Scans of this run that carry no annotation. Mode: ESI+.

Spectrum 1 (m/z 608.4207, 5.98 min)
>25%: 357.2779 449.2582
5-25%: 358.2815 431.2468 432.2495 450.2592 467.2649
<5%: 149.1342 163.1488 195.1343 215.1794 221.1549 229.1964 243.2148 247.1664 339.2660 403.2671 412.2694 412.7747 413.2339 415.2817 468.2697

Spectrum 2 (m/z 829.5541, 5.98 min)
>25%: 437.1953 437.2641
5-25%: 415.2824 438.2014 438.2656 439.2735 829.5572
<5%: 184.0751 357.2720 416.2937 825.5448

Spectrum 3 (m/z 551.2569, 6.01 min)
>25%: 437.2648
5-25%: 155.0820 190.0827 438.2698 439.2661 505.2514 506.2625
<5%: 109.0998 137.0973 140.0683 156.0677 158.9635 263.2008 273.8858 357.2701 407.2543 449.2567 450.2651 454.2332 467.2808 480.2598 489.2148

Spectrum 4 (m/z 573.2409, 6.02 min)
>25%: 437.2625
5-25%: 144.9269 157.1365 227.9606 233.1273 372.8998 415.2802 436.2434 437.2208 437.6881 438.2103 438.2722 439.2701 449.2820 505.2464 506.2730
<5%: 242.9560 280.9503 304.3045 416.2874 439.1948 442.3131

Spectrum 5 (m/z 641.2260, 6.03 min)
>25%: 437.2670 438.2697 505.2512
5-25%: 82.9427 128.9559 165.0495 226.9639 245.1245 250.1833 265.2666 273.0000 292.1676 304.9126 415.2835 416.2814 443.0083 449.2854 506.2429 509.4172 515.1163 572.2886 573.2507

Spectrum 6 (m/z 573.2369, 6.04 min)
>25%: 437.2635 438.2636
5-25%: 128.9588 190.9210 200.9462 300.0663 324.3219 333.0730 375.2156 419.2574 431.2564 433.2852 439.2677 457.8699 505.2524 507.2569 511.1339 567.2260 573.2405
<5%: 302.8989 381.2682 506.2627

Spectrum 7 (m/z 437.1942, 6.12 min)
>25%: 437.1966
5-25%: 101.0617 122.9555 128.0430 142.9609 184.8914 189.1327 210.1843 226.9515 246.0846 273.9142 283.0000 303.1142 309.1287 325.1314 353.0942 357.0964 377.1098 377.2090 415.2361 428.7475 435.1551

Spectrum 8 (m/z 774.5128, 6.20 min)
>25%: 437.1933
5-25%: 200.9456 226.9533 290.8695 318.8987 368.8860 372.8156 384.8817 395.1220 412.8401 438.2043 439.1981 440.8994 554.3035 576.8588 632.9813 705.4092
<5%: 168.0134 242.9410 440.1882 441.3052 646.9537

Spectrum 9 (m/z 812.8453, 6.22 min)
>25%: 158.9621 184.0744 200.9530 336.9227
5-25%: 98.9823 142.9422 175.0322 226.9556 263.0683 267.9831 300.9029 301.0632 318.9386 366.9814 400.9106 404.9233 456.0510 456.9305 475.9481 602.9736 654.9024 752.3819

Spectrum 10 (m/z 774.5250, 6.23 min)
>25%: 226.9503 437.1924
5-25%: 90.9753 120.9895 157.0903 158.9671 174.9546 200.9628 362.9247 368.9028 377.2495 378.9160 423.8914 434.8539 435.3130 438.1112 438.2007 439.1981 505.2523 556.9184 588.5184 769.2067

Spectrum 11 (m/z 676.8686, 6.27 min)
>25%: 200.9536
5-25%: 169.0814 174.0310 184.0804 200.9111 201.9553 212.1003 218.9875 226.9526 257.1223 266.9556 268.9583 304.3053 321.3069 335.1729 336.9279 338.2231 338.3396 436.8297 561.8996 656.8207 674.9083

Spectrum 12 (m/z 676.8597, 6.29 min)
>25%: 200.9531
5-25%: 126.0027 183.1502 200.9056 202.9537 226.9435 249.1824 277.0994 305.0225 314.8404 333.1082 336.8706 336.9288 339.3653 355.0702 378.2554 378.7171 382.9010 404.9143 425.8836 451.4187 651.7947

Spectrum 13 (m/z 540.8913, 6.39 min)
>25%: 200.9524 264.2689
5-25%: 82.0638 139.0387 158.9724 174.9523 184.8873 185.0849 210.9086 216.9423 226.8737 258.9357 268.9454 272.9916 283.2562 313.2076 322.0889 333.1463 344.1391 404.9148 529.1667 538.5104

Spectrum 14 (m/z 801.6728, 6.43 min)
>25%: 184.0726
5-25%: 158.9621 185.0738 186.0796 200.9494 226.9486 252.8802 272.2742 617.7372
<5%: 80.9513 228.0366 348.7900 386.9752 458.8586 477.1970 482.0794 517.7924 531.1401 561.5042 662.8714 692.0057 709.9213

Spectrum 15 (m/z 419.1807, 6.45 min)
>25%: 419.1852
5-25%: 82.9434 83.0568 90.9738 104.0655 146.9807 146.9978 149.0938 158.9661 182.8922 200.9226 203.0462 210.1006 217.0860 226.9463 234.1978 267.0846 282.1048 294.0966 321.1426 416.2990

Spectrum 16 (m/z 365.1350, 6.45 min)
>25%: 90.9775 158.9634
5-25%: 135.0791 154.0605 182.9522 184.8922 193.0732 230.9420 239.1618 252.8739 266.1145 321.1409 327.2126 362.2241 362.2587 363.2868

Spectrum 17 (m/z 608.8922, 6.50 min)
>25%: 200.9501 336.9276
5-25%: 128.9542 158.9641 202.9496 212.1226 226.9441 253.1385 264.9299 268.9583 270.9725 280.8930 297.2536 335.1597 354.2422 371.0598 404.9091 416.2274 435.2252 437.2251 486.8240 549.3208

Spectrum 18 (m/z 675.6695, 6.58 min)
>25%: 200.9520
5-25%: 97.1007 123.0436 125.0936 125.1340 128.9508 163.1509 201.9576 226.9536 264.9261 268.9332 279.1951 282.1945 288.1249 321.3183 335.1753 336.9274 338.3299 346.8924 605.4325 672.4365 673.4007

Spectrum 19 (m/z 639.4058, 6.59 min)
>25%: 200.9599 639.4130
5-25%: 90.9777 151.0739 165.0926 190.9188 226.8703 283.2614 299.2660 310.3030 360.3022 362.9279 366.9319 369.2007 437.1951 482.9550 493.1118 573.1415 573.2440 592.8132 610.8668 636.8254

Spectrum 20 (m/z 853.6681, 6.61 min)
>25%: 200.9545 310.9288 378.9215 670.6139 794.6048 795.6080 853.6788
5-25%: 86.0963 184.0693 226.9500 336.9285 362.9394 391.1121 446.9104 474.2636 514.8110 598.8605 670.6635 671.6304 672.6154 839.1358 851.5742

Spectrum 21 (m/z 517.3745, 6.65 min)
>25%: 517.3724
5-25%: 174.9403 177.0495 207.1436 213.2360 224.8792 228.2351 264.2650 264.9261 265.2744 315.2032 377.2603 439.1166 459.3290 472.2385 473.2523 497.1963 515.4451
<5%: 348.0910 514.5216

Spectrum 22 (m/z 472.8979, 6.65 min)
>25%: 200.9514
5-25%: 125.0964 132.9666 161.0197 184.8927 232.9257 239.1318 264.2729 271.1350 285.1673 289.1290 310.9316 314.8318 360.3257 389.3386 404.2264 413.2546 427.1335 471.2968
<5%: 361.0674

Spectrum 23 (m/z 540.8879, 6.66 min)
>25%: 200.9512 264.2681
5-25%: 132.9634 132.9897 137.0576 164.0317 226.9485 252.2686 256.2632 265.2714 268.9619 280.1941 282.2793 283.2542 294.8619 311.2961 312.2982 335.1912 336.9818 355.2696 362.8651 497.3322

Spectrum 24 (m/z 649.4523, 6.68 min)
>25%: 649.4507
5-25%: 90.9788 123.0408 128.9515 143.0887 148.1107 200.9539 226.9432 253.8743 264.2612 291.1123 352.8343 368.3863 375.1852 376.8675 377.2498 379.1035 403.3386 454.9612 477.2155 490.4204 647.4396

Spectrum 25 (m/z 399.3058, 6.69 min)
>25%: 399.3076
5-25%: 90.9744 99.0784 128.9559 136.0845 184.8809 206.0871 213.0540 275.1437 293.2870 331.2253 339.2025 351.9416 383.2253 397.2305 397.3215
<5%: 395.3558

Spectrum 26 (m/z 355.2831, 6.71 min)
>25%: 355.2812
5-25%: 78.9841 96.9934 97.0998 99.0261 119.0465 120.0526 131.0544 145.0671 147.1202 150.0161 177.1650 184.8869 205.1207 284.2874 297.2485 311.1036 315.2720 328.1878 336.2844

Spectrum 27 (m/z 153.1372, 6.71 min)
>25%: 153.1374
5-25%: 83.0608 96.0816 97.0857 98.0819 109.0407 109.0768 110.0978 111.0952 125.1075 135.0901

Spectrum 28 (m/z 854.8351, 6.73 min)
>25%: 174.9517 200.9523 310.9314 378.9135 446.9015 514.8939 670.6085 671.6113 794.6060 795.6011
5-25%: 90.9770 128.9508 158.9628 184.0681 336.9290 582.8809 671.5397 672.6397 792.6127 795.6556 796.6136 852.5722

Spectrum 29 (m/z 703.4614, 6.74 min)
>25%: 90.9769 158.9629 226.9516 703.4642
5-25%: 128.9527 184.0723 193.1504 203.0917 294.8588 294.9399 295.8422 299.0274 362.8524 362.9276 441.2486 445.1413 478.3997 530.8017 587.3505 634.8806 682.2117 701.4427

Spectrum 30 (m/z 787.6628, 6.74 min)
>25%: 184.0729 310.9246
5-25%: 86.0958 174.9519 200.9500 242.9367 378.9163 446.9047
<5%: 90.9766 102.0669 216.9036 216.9453 226.9487 257.0513 315.1879 320.6876 344.1930 379.9234 393.0519 484.8955 602.5350 606.5573

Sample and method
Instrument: maXis
Preparation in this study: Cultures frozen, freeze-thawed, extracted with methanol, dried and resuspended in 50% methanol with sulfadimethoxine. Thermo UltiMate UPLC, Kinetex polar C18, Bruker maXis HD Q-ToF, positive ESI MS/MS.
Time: 72 h anaerobic incubation
Strain: Propionibacterium acnes HL027PA2
Method: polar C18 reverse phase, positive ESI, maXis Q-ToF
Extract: methanol
Run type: medium control
Medium: fecal culture medium with bile salts
Dataset: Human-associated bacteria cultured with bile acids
